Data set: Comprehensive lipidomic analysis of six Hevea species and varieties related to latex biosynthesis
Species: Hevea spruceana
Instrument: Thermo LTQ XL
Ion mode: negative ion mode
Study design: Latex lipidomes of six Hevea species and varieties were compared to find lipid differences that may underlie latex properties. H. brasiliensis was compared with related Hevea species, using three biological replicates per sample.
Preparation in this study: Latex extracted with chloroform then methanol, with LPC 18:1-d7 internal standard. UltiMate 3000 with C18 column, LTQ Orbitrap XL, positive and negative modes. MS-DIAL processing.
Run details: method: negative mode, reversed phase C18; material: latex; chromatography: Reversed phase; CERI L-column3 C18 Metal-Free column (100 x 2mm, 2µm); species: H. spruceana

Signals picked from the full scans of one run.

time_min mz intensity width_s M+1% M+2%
20.12 881.2 5.9e3 105 - -
20.25 791.2 3.7e3 93 - -
20.39 593.2 1.2e4 110 - -
20.45 1122.3 3.4e3 888 - -
20.49 874.7 5.1e3 7 49 -
20.49 880.4 1.8e3 19 - -
20.53 805.2 9.2e3 85 - -
20.53 891.7 3.4e3 10 - -
20.57 250.2 2.9e3 35 - -
20.68 485.3 4.6e3 19 - -
20.68 1262.7 2.4e3 139 - -
20.73 501.1 1.3e4 471 - -
20.80 695.5 4.8e3 31 - -
21.04 729.2 2.7e3 49 - -
21.11 888.7 2.2e4 18 53 -
21.11 905.7 1.2e4 14 48 -
21.11 842.7 6.0e3 24 - -
21.18 878.6 1.0e4 18 63 -
21.27 502.1 5.4e3 99 - -
21.34 249.1 1.7e4 263 - -
21.38 737.6 4.5e3 17 - -
21.38 642.1 3.2e3 50 - -
21.41 503.2 1.7e3 21 - -
21.53 831.6 3.7e3 13 - -
21.53 887.7 3.7e3 13 - -
21.60 870.7 6.0e3 16 - -
21.60 860.6 3.2e3 16 - -
21.63 485.3 5.0e3 60 - -
21.63 250.2 3.0e3 27 - -
21.63 638.2 2.5e3 27 - -
21.68 233.2 7.1e3 73 - -
21.68 902.7 6.6e3 14 - -
21.68 1001.3 3.4e3 36 - -
21.68 892.7 2.6e3 14 - -
21.68 880.4 1.8e3 51 - -
21.97 517.1 3.7e3 168 - -
21.97 250.2 2.9e3 45 - -
21.97 1262.7 2.4e3 40 - -
22.31 881.2 8.3e3 105 - -
22.31 1002.3 2.6e3 31 - -
